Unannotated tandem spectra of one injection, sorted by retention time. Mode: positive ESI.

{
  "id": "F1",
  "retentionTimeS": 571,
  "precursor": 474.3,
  "peaks": [[474.3, 999], [472.3, 621], [435.8, 688], [430.2, 954], [428.8, 621], [408.2, 710], [405.2, 755], [387.2, 355], [380.8, 644], [378.9, 799], [363.0, 932], [361.9, 733], [360.9, 910], [355.9, 577], [353.1, 533], [332.2, 289], [329.9, 821], [317.5, 111]]
}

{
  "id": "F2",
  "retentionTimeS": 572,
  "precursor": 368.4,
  "peaks": [[368.4, 999], [366.3, 113], [366.2, 212], [364.1, 240], [344.2, 90], [324.3, 217], [322.1, 94], [321.1, 292], [302.9, 80], [301.2, 302], [301.2, 245], [286.8, 170], [268.9, 108], [237.2, 174], [226.9, 174], [221.0, 151], [184.1, 170], [100.3, 165]]
}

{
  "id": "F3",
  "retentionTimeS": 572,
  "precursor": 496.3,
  "peaks": [[496.3, 431], [494.6, 500], [472.0, 443], [458.8, 579], [456.1, 522], [455.1, 534], [431.0, 477], [412.8, 647], [409.3, 601], [404.8, 409], [394.9, 522], [392.8, 420], [386.8, 431], [380.9, 534], [344.8, 534], [336.9, 431], [246.0, 624], [226.9, 999]]
}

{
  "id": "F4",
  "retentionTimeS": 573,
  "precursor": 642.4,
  "peaks": [[642.5, 93], [642.4, 999], [640.7, 102], [640.4, 93], [639.5, 84], [639.4, 140], [624.8, 91], [619.1, 98], [602.4, 89], [579.8, 89], [576.9, 89], [574.8, 84], [565.8, 93], [553.8, 115], [545.1, 138], [442.8, 91], [392.9, 95], [277.1, 89]]
}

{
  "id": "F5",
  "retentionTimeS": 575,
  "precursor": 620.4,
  "peaks": [[620.8, 171], [620.7, 115], [620.4, 999], [618.4, 165], [617.5, 109], [617.4, 165], [584.4, 148], [533.4, 118], [529.8, 140], [522.9, 148], [508.8, 109], [425.9, 106], [353.3, 109], [338.4, 129], [317.9, 123], [312.7, 120], [257.1, 109], [144.1, 145]]
}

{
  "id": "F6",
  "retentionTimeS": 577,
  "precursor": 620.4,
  "peaks": [[620.4, 999], [620.3, 411], [618.4, 279], [617.9, 341], [617.5, 333], [617.4, 387], [616.9, 379], [572.7, 318], [545.7, 434], [537.8, 318], [486.9, 263], [392.9, 271], [390.8, 356], [327.2, 341], [309.3, 341], [291.2, 387], [201.4, 310], [191.0, 364]]
}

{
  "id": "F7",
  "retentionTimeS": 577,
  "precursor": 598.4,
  "peaks": [[598.4, 999], [596.8, 166], [596.6, 188], [596.4, 245], [595.5, 177], [595.4, 166], [555.8, 251], [534.8, 171], [526.1, 251], [513.8, 303], [513.2, 211], [466.8, 183], [425.8, 223], [338.9, 297], [173.9, 205], [155.2, 171], [153.0, 194], [135.0, 234]]
}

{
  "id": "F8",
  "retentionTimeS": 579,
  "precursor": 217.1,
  "peaks": [[217.2, 105], [217.1, 999], [205.5, 451], [204.1, 203], [200.9, 886], [196.9, 240], [193.0, 338], [176.5, 466], [174.1, 428], [158.9, 165], [156.6, 300]]
}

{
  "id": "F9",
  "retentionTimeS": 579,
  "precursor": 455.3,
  "peaks": [[455.3, 999], [455.2, 210], [453.2, 223], [431.3, 223], [407.9, 296], [371.2, 223], [346.9, 276], [321.9, 223], [317.9, 315], [314.8, 263], [310.9, 250], [304.9, 204], [301.8, 263], [291.9, 348], [266.0, 256], [206.1, 296], [190.0, 276], [164.2, 302]]
}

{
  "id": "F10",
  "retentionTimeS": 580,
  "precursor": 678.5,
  "peaks": [[678.5, 861], [661.7, 740], [633.8, 999], [628.8, 740], [616.8, 586], [611.7, 568], [607.7, 706], [598.0, 723], [587.3, 586], [565.8, 534], [562.8, 844], [548.2, 947], [544.2, 482], [542.8, 810], [524.8, 534], [436.8, 551], [425.8, 586], [333.0, 517]]
}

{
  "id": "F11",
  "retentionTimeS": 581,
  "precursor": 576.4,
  "peaks": [[576.4, 999], [574.4, 128], [573.4, 90], [556.8, 154], [551.1, 105], [533.8, 125], [528.2, 119], [500.8, 90], [477.0, 146], [463.1, 90], [462.8, 90], [460.9, 140], [437.0, 160], [428.8, 157], [421.2, 140], [342.4, 172], [254.1, 146], [159.0, 119]]
}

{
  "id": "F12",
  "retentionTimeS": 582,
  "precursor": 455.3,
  "peaks": [[455.3, 999], [455.0, 246], [453.6, 291], [452.3, 306], [452.2, 283], [446.4, 529], [444.3, 291], [422.8, 298], [417.3, 283], [414.0, 283], [396.8, 291], [369.2, 261], [354.3, 261], [344.9, 298], [328.8, 239], [307.8, 246], [272.4, 253], [268.1, 425]]
}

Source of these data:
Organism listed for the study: Montastraea annularis
Mass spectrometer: maXis
Method: maXis
Project: M annularis microbial community isolates
Repository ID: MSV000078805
